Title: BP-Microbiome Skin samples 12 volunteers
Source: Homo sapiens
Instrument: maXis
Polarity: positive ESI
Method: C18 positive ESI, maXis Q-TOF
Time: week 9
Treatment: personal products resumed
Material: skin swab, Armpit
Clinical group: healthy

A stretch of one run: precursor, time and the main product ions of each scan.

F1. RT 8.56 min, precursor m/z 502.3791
- productMz: 99.0797, y: 61
- productMz: 101.0952, y: 87
- productMz: 108.0845, y: 68
- productMz: 115.0754, y: 134
- productMz: 115.1112, y: 622
- productMz: 116.1156, y: 65
- productMz: 117.0912, y: 999
- productMz: 118.0939, y: 102
- productMz: 135.1017, y: 40
- productMz: 173.1538, y: 476
- productMz: 174.1578, y: 40
- productMz: 175.1329, y: 590
- productMz: 176.1361, y: 79
- productMz: 231.1956, y: 42
- productMz: 233.1754, y: 248
- productMz: 234.1759, y: 58
- productMz: 291.2173, y: 62
- productMz: 349.2612, y: 52

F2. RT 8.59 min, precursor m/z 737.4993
- productMz: 115.0766, y: 430
- productMz: 115.1102, y: 419
- productMz: 115.9847, y: 419
- productMz: 117.0888, y: 709
- productMz: 173.1535, y: 999
- productMz: 175.1357, y: 804
- productMz: 177.1452, y: 340
- productMz: 204.1595, y: 435
- productMz: 231.1700, y: 368
- productMz: 233.1771, y: 603
- productMz: 261.1959, y: 329
- productMz: 290.2283, y: 407
- productMz: 301.2961, y: 340
- productMz: 326.3400, y: 380
- productMz: 524.3545, y: 787
- productMz: 524.8567, y: 664
- productMz: 575.3179, y: 435
- productMz: 737.5023, y: 636

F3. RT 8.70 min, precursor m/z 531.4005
- productMz: 99.0769, y: 81
- productMz: 101.0970, y: 115
- productMz: 115.0734, y: 204
- productMz: 115.1116, y: 486
- productMz: 116.1151, y: 82
- productMz: 117.0912, y: 999
- productMz: 118.0956, y: 74
- productMz: 159.1413, y: 59
- productMz: 173.1534, y: 466
- productMz: 174.1555, y: 74
- productMz: 175.1333, y: 531
- productMz: 175.1618, y: 74
- productMz: 176.1363, y: 60
- productMz: 233.1745, y: 366
- productMz: 234.1774, y: 82
- productMz: 291.2131, y: 172
- productMz: 292.2229, y: 75
- productMz: 349.2599, y: 66

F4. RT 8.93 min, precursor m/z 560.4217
- productMz: 99.0795, y: 54
- productMz: 101.0959, y: 87
- productMz: 115.0750, y: 165
- productMz: 115.1117, y: 483
- productMz: 116.1162, y: 48
- productMz: 117.0913, y: 999
- productMz: 157.1201, y: 40
- productMz: 159.1404, y: 57
- productMz: 173.1537, y: 477
- productMz: 174.1543, y: 52
- productMz: 175.1333, y: 509
- productMz: 176.1371, y: 50
- productMz: 231.1945, y: 54
- productMz: 232.1930, y: 51
- productMz: 233.1742, y: 209
- productMz: 291.2157, y: 126
- productMz: 349.2575, y: 52
- productMz: 407.3038, y: 40

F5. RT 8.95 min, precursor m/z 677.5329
- productMz: 190.1471, y: 158
- productMz: 208.0583, y: 153
- productMz: 234.0536, y: 190
- productMz: 260.0826, y: 169
- productMz: 260.1179, y: 161
- productMz: 262.0676, y: 161
- productMz: 306.9507, y: 179
- productMz: 372.1328, y: 145
- productMz: 377.2683, y: 225
- productMz: 379.2829, y: 252
- productMz: 401.9240, y: 161
- productMz: 573.3893, y: 177
- productMz: 581.4238, y: 356
- productMz: 582.4035, y: 519
- productMz: 582.8965, y: 161
- productMz: 649.8571, y: 153
- productMz: 675.5071, y: 257
- productMz: 677.5295, y: 999

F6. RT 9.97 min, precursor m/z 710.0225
- productMz: 173.1515, y: 221
- productMz: 209.0378, y: 214
- productMz: 247.0481, y: 294
- productMz: 249.2083, y: 252
- productMz: 371.7986, y: 238
- productMz: 447.2941, y: 242
- productMz: 597.0426, y: 249
- productMz: 686.0037, y: 238
- productMz: 704.4559, y: 371
- productMz: 704.9550, y: 263
- productMz: 706.4709, y: 813
- productMz: 706.9676, y: 760
- productMz: 707.4783, y: 999
- productMz: 707.5398, y: 326
- productMz: 707.9647, y: 245
- productMz: 708.0165, y: 375
- productMz: 708.0307, y: 294
- productMz: 710.0152, y: 315

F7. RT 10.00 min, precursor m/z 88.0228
- productMz: 76.9314, y: 279
- productMz: 77.9970, y: 480
- productMz: 79.0137, y: 426
- productMz: 86.0070, y: 929
- productMz: 88.0227, y: 999
